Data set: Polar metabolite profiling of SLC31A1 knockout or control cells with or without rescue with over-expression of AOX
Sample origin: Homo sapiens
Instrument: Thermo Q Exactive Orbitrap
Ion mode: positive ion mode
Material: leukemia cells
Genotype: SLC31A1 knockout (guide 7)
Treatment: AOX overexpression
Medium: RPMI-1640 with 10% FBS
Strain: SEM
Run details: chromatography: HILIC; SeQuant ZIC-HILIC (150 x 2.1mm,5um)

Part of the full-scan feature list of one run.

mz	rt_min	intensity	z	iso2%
309.226	1.76	3.6e5	-	-
192.138	1.76	1.5e5	-	-
279.180	1.76	1.4e5	-	-
373.174	1.76	8.2e4	-	-
278.094	1.76	6.9e4	-	-
295.211	1.78	1.5e5	-	-
326.253	1.78	1.2e5	-	-
466.328	1.78	7.3e4	-	-
522.355	1.81	3.1e5	1	-
207.159	1.81	1.1e5	-	-
717.586	1.81	1.1e5	-	-
85.394	1.81	9.4e4	-	-
330.336	1.81	8.2e4	-	-
87.063	1.81	6.8e4	-	-
88.512	1.81	6.7e4	-	-
290.269	1.81	6.2e4	-	-
113.107	1.81	5.8e4	-	-
731.601	1.83	2.5e5	-	-
510.391	1.83	1.2e5	-	-
179.126	1.83	9.5e4	-	-
810.675	1.83	7.8e4	-	-
136.021	1.83	5.6e4	-	-
776.603	1.85	1.3e5	-	-
520.333	1.85	1.1e5	-	-
195.138	1.85	8.8e4	-	-
482.360	1.85	8.1e4	-	-
730.569	1.88	2.1e5	-	-
482.323	1.88	1.4e5	-	-
758.592	1.88	1.1e5	1	-
208.154	1.88	6.2e4	-	-
139.075	1.88	6.1e4	-	-
146.081	1.88	5.6e4	-	-
242.175	1.88	4.9e4	-	-
780.583	1.90	3.5e5	-	-
824.647	1.90	2.2e5	-	-
352.131	1.90	1.6e5	-	-
330.053	1.90	1.4e5	-	-
476.306	1.90	1.3e5	-	-
487.099	1.90	1.3e5	-	-
378.986	1.90	1.2e5	-	-
162.038	1.90	8.7e4	-	-
272.222	1.90	8.5e4	-	-
776.637	1.90	8.4e4	-	-
186.149	1.90	7.3e4	-	-
90.514	1.90	5.9e4	-	-
87.735	1.93	2.4e5	-	-
266.076	1.93	2.3e5	-	-
811.662	1.93	1.7e5	-	-
380.165	1.93	1.3e5	-	-
91.054	1.93	8.8e4	-	-
972.727	1.93	8.6e4	-	-
892.673	1.93	7.3e4	-	-
181.122	1.93	7.0e4	-	-
114.037	1.93	7.0e4	-	-
77.038	1.93	6.0e4	-	-
473.082	1.95	1.4e5	-	-
153.091	1.98	6.2e4	-	-
377.165	1.98	4.9e4	-	-
388.253	2.00	2.1e5	-	-
432.279	2.00	1.5e5	-	-
163.133	2.00	1.5e5	-	-
250.063	2.00	1.4e5	-	-
356.013	2.00	1.2e5	-	-
223.180	2.00	6.8e4	-	-
281.195	2.00	4.6e4	-	-
198.185	2.03	1.9e5	-	-
161.046	2.03	1.2e5	-	-
297.134	2.03	7.6e4	-	-
84.064	2.03	7.5e4	-	-
155.107	2.03	7.2e4	-	-
241.170	2.03	7.0e4	-	-
163.148	2.03	6.9e4	-	-
220.133	2.03	6.1e4	-	-
90.091	2.03	5.3e4	-	-
247.088	2.05	7.7e4	-	-
308.279	2.05	7.6e4	-	-
310.110	2.05	7.4e4	-	-
313.176	2.05	5.3e4	-	-
237.170	2.08	1.9e5	-	-
501.115	2.08	1.3e5	-	-
183.102	2.08	7.8e4	-	-
252.098	2.10	1.7e5	-	-
648.625	2.10	9.8e4	-	-
302.243	2.10	9.0e4	-	-
343.294	2.10	8.5e4	-	-
732.603	2.10	5.9e4	-	-
371.314	2.10	5.5e4	-	-
236.047	2.13	1.2e5	-	-
200.165	2.13	8.9e4	-	-
468.974	2.13	8.3e4	-	-
181.159	2.13	5.7e4	-	-
344.227	2.15	1.8e5	-	-
451.062	2.15	9.2e4	-	-
208.170	2.15	8.4e4	-	-
212.165	2.18	3.3e5	-	-
350.059	2.18	1.3e5	-	-
225.196	2.18	1.2e5	-	-
516.008	2.18	8.6e4	-	-
175.148	2.18	6.5e4	-	-
241.155	2.18	6.4e4	-	-
300.201	2.20	2.4e5	-	-
427.094	2.20	1.6e5	-	-
230.175	2.20	1.4e5	-	-
216.196	2.20	9.6e4	-	-
260.134	2.20	7.4e4	-	-
202.180	2.20	5.5e4	-	-
307.187	2.23	2.5e5	-	-
230.092	2.23	1.3e5	-	-
732.579	2.23	1.2e5	-	-
868.670	2.23	7.2e4	-	-
322.102	2.25	3.6e5	1	-
222.032	2.25	3.4e5	-	-
309.126	2.25	2.4e5	-	-
277.081	2.25	1.5e5	-	-
702.534	2.25	1.4e5	-	-
224.029	2.25	1.1e5	-	-
247.119	2.25	8.9e4	-	-
240.143	2.25	7.9e4	-	-
223.154	2.25	7.8e4	-	-
223.181	2.25	5.6e4	-	-
445.051	2.28	4.1e5	1	-
198.149	2.28	2.2e5	-	-
380.036	2.28	1.8e5	-	-
446.992	2.28	1.7e5	-	-
475.091	2.28	1.1e5	-	-
403.123	2.28	1.1e5	-	-
870.687	2.28	1.1e5	-	-
517.121	2.28	1.1e5	-	-
800.645	2.28	1.0e5	-	-
180.175	2.28	9.7e4	-	-
785.645	2.28	9.2e4	-	-
367.004	2.28	8.4e4	-	-
167.107	2.28	8.3e4	-	-
803.630	2.28	7.8e4	-	-
336.064	2.28	7.3e4	-	-
128.143	2.28	6.8e4	-	-
181.122	2.28	5.9e4	-	-
370.045	2.30	4.2e5	1	-
816.639	2.30	3.8e5	1	35
528.180	2.30	3.0e5	-	-
842.654	2.30	2.5e5	1	-
357.087	2.30	2.1e5	-	-
369.037	2.30	2.0e5	-	-
215.139	2.30	1.7e5	-	-
409.030	2.30	1.7e5	-	-
393.158	2.30	1.7e5	-	-
386.020	2.30	1.5e5	-	-
353.116	2.30	1.4e5	-	-
207.124	2.30	1.4e5	-	-
365.008	2.30	1.4e5	-	-
174.149	2.30	1.2e5	-	-
265.082	2.30	1.2e5	-	-
355.171	2.30	1.1e5	-	-
274.274	2.30	1.1e5	-	-
787.660	2.30	1.1e5	-	-
276.097	2.30	1.1e5	-	-
846.659	2.30	1.0e5	-	-
462.966	2.30	9.4e4	-	-
721.502	2.30	7.8e4	-	-
361.049	2.30	6.9e4	-	-
400.242	2.30	6.9e4	-	-
450.321	2.30	6.6e4	-	-
280.092	2.30	5.6e4	-	-
423.150	2.33	3.8e5	1	-
180.102	2.33	1.6e5	-	-
461.009	2.33	1.3e5	-	-
870.988	2.33	7.5e4	-	-
275.113	2.33	6.4e4	-	-
193.144	2.35	1.8e5	-	-
439.026	2.35	1.3e5	-	-
231.124	2.38	1.9e5	-	-
206.092	2.38	1.6e5	-	-
258.170	2.40	5.4e4	-	-
165.102	2.43	1.1e5	-	-
193.061	2.45	1.9e5	-	-
196.097	2.45	1.7e5	-	-
283.175	2.45	1.6e5	-	-
208.016	2.45	1.5e5	-	-
220.072	2.45	1.2e5	-	-
176.082	2.45	1.2e5	-	-
260.103	2.45	8.4e4	-	-
160.133	2.45	6.0e4	-	-
249.124	2.45	5.9e4	-	-
216.123	2.48	3.6e5	-	-
256.175	2.48	3.1e5	-	-
405.139	2.48	2.2e5	-	-
261.087	2.48	2.1e5	-	-
169.133	2.48	2.1e5	-	-
398.046	2.48	1.7e5	-	-
449.111	2.48	1.6e5	-	-
198.113	2.48	1.2e5	-	-
437.046	2.48	8.8e4	-	-
331.139	2.48	8.7e4	-	-
194.085	2.48	7.4e4	-	-
216.159	2.48	5.9e4	-	-
199.097	2.50	2.6e5	-	-
136.063	2.50	2.5e5	-	-
241.082	2.50	2.1e5	-	-
283.030	2.50	2.0e5	-	-
294.054	2.50	1.9e5	-	-
232.108	2.50	1.8e5	-	-
394.068	2.50	1.5e5	-	-
167.074	2.50	1.4e5	-	-
568.990	2.50	1.4e5	-	-
310.103	2.50	1.0e5	-	-
421.016	2.50	8.5e4	-	-
377.094	2.50	8.5e4	-	-
239.061	2.50	8.4e4	-	-
197.128	2.50	6.3e4	-	-
283.073	2.50	4.8e4	-	-
250.118	2.53	4.2e5	-	-
178.098	2.53	3.9e5	-	-
211.108	2.53	2.2e5	-	-
376.058	2.53	2.0e5	-	-
221.056	2.53	9.7e4	-	-
522.081	2.53	8.7e4	-	-
261.048	2.53	6.8e4	-	-
188.128	2.53	5.4e4	-	-
211.045	2.55	1.4e5	-	-
133.086	2.55	1.2e5	-	-
270.109	2.55	1.1e5	-	-
761.985	2.55	9.9e4	-	-
177.112	2.55	9.2e4	-	-
255.061	2.55	9.1e4	-	-
220.108	2.55	9.1e4	-	-
586.122	2.55	8.6e4	-	-
373.061	2.55	7.8e4	-	-
425.074	2.55	7.6e4	-	-
364.059	2.55	7.6e4	-	-
300.071	2.55	6.4e4	-	-
338.097	2.58	2.1e5	-	-
138.079	2.58	1.2e5	-	-
280.100	2.58	9.8e4	-	-
167.154	2.58	4.6e4	-	-
388.056	2.60	2.8e5	1	-
130.086	2.60	2.0e5	-	-
413.125	2.60	6.5e4	-	-
268.960	2.63	7.8e4	-	-
385.087	2.63	7.1e4	-	-
148.087	2.65	2.4e5	-	-
421.134	2.65	2.0e5	-	-
227.103	2.65	1.9e5	-	-
125.067	2.65	1.4e5	-	-
283.092	2.65	1.2e5	-	-
227.066	2.65	1.0e5	-	-
234.077	2.65	9.5e4	-	-
341.140	2.65	7.9e4	-	-
181.026	2.65	6.6e4	-	-
324.118	2.65	5.9e4	-	-
152.082	2.68	1.8e5	-	-
135.055	2.68	1.4e5	-	-
299.086	2.68	1.3e5	-	-
298.096	2.68	1.3e5	-	-
506.085	2.68	8.4e4	-	-
251.102	2.70	3.9e5	-	-
355.112	2.70	3.4e5	-	-
166.087	2.70	2.1e5	-	-
248.103	2.70	1.2e5	-	-
475.073	2.70	1.1e5	-	-
478.091	2.70	1.0e5	-	-
265.129	2.70	8.6e4	-	-
156.138	2.70	7.8e4	-	-
236.103	2.70	7.7e4	-	-
111.055	2.73	3.8e5	-	-
104.071	2.73	3.6e5	-	-
554.104	2.73	3.3e5	1	-
266.113	2.73	2.8e5	-	-
120.068	2.73	2.6e5	-	-
196.126	2.73	2.6e5	-	-
168.079	2.73	2.3e5	-	-
267.097	2.73	2.1e5	-	-
294.108	2.73	1.8e5	-	-
295.092	2.73	1.7e5	-	-
351.165	2.73	1.6e5	-	-
212.055	2.73	1.5e5	-	-
341.042	2.73	1.5e5	-	-
181.097	2.73	1.0e5	-	-
237.087	2.73	1.0e5	-	-
213.123	2.73	9.8e4	-	-
260.185	2.73	9.4e4	-	-
317.097	2.73	8.7e4	-	-
363.025	2.73	8.2e4	-	-
152.107	2.73	7.4e4	-	-
149.077	2.73	6.9e4	-	-
237.098	2.73	6.2e4	-	-
155.107	2.73	6.1e4	-	-
136.112	2.73	5.5e4	-	-
278.113	2.75	3.4e5	-	-
146.980	2.75	2.5e5	-	-
164.082	2.75	1.5e5	-	-
229.070	2.75	1.3e5	-	-
276.114	2.75	1.3e5	-	-
127.055	2.75	1.3e5	-	-
281.113	2.75	1.2e5	-	-
199.071	2.75	1.1e5	-	-
151.050	2.75	1.1e5	-	-
188.055	2.75	1.1e5	-	-
118.050	2.75	1.1e5	-	-
293.124	2.75	1.1e5	-	-
552.141	2.75	9.1e4	-	-
228.087	2.75	8.9e4	-	-
168.098	2.75	8.7e4	-	-
355.063	2.75	8.5e4	-	-
313.143	2.75	8.2e4	-	-
172.087	2.75	7.5e4	-	-
180.066	2.75	7.2e4	-	-
160.097	2.75	6.8e4	-	-
240.142	2.75	6.6e4	-	-
385.069	2.75	5.5e4	-	-
136.063	2.78	2.5e5	-	-
212.149	2.78	2.1e5	-	-
214.107	2.78	2.0e5	-	-
202.180	2.78	1.2e5	-	-
134.047	2.78	1.1e5	-	-
229.154	2.78	8.9e4	-	-
252.106	2.78	8.3e4	-	-
339.081	2.78	8.2e4	-	-
168.123	2.80	4.1e5	-	-
197.092	2.80	3.4e5	-	-
208.108	2.80	2.3e5	-	-
148.063	2.80	1.5e5	-	-
238.118	2.80	1.2e5	-	-
89.060	2.80	1.1e5	-	-
129.102	2.80	1.1e5	-	-
477.106	2.80	8.8e4	-	-
169.089	2.80	8.0e4	-	-
904.586	2.83	2.4e5	1	-
134.081	2.83	1.7e5	-	-
524.097	2.83	1.7e5	-	-
278.074	2.83	1.5e5	-	-
273.060	2.83	1.1e5	-	-
202.107	2.83	9.7e4	-	-
838.551	2.83	9.3e4	-	-
172.097	2.83	8.8e4	-	-
349.149	2.83	7.9e4	-	-
627.530	2.83	7.5e4	-	-
332.330	2.85	1.3e5	-	-
721.502	2.85	1.1e5	-	-
298.111	2.85	1.1e5	-	-
188.128	2.85	1.0e5	-	-
166.107	2.88	4.2e5	-	-
196.060	2.88	3.2e5	-	-
136.063	2.88	2.1e5	-	-
170.118	2.88	2.0e5	-	-
158.081	2.88	1.3e5	-	-
141.055	2.88	1.2e5	-	-
228.098	2.88	9.6e4	-	-
171.065	2.88	8.4e4	-	-
172.116	2.88	7.5e4	-	-
420.318	2.88	6.6e4	-	-
105.033	2.88	6.2e4	-	-
253.082	2.90	2.5e5	-	-
142.123	2.90	1.0e5	-	-
767.533	2.90	7.6e4	-	-
216.050	2.90	7.2e4	-	-
622.068	2.90	6.9e4	-	-
239.103	2.92	3.3e5	-	-
190.107	2.92	1.9e5	-	-
184.084	2.92	1.8e5	-	-
280.129	2.92	1.8e5	-	-
498.879	2.92	1.6e5	-	-
150.063	2.92	1.3e5	-	-
339.128	2.92	1.1e5	-	-
209.092	2.92	1.1e5	-	-
725.525	2.92	9.9e4	-	-
377.261	2.92	9.5e4	-	-
833.584	2.92	9.1e4	-	-
343.153	2.92	8.2e4	-	-
776.550	2.92	7.9e4	-	-
113.107	2.92	7.5e4	-	-
492.118	2.92	7.1e4	-	-
719.536	2.92	6.4e4	-	-
96.044	2.92	5.7e4	-	-
304.299	2.95	4.0e5	1	-
474.008	2.95	3.1e5	-	-
243.112	2.95	1.9e5	-	-
394.288	2.95	1.8e5	-	-
442.036	2.95	1.4e5	-	-
128.071	2.95	1.3e5	-	-
547.060	2.95	1.1e5	-	-
112.039	2.95	7.3e4	-	-
87.511	2.95	6.4e4	-	-
434.311	2.97	3.4e5	-	-
168.105	2.97	2.7e5	-	-
188.092	2.97	2.3e5	-	-
185.045	2.97	2.2e5	-	-
208.154	2.97	1.5e5	-	-
198.076	2.97	1.3e5	-	-
500.196	2.97	1.2e5	-	-
170.092	2.97	1.0e5	-	-
179.081	2.97	1.0e5	-	-
298.139	2.97	1.0e5	-	-
154.050	2.97	8.3e4	-	-
169.069	2.97	6.7e4	-	-
455.086	2.97	6.6e4	-	-
271.092	3.00	3.7e5	-	-
246.170	3.00	3.6e5	-	-
269.113	3.00	2.6e5	-	-
140.071	3.00	2.0e5	-	-
311.185	3.00	1.6e5	-	-
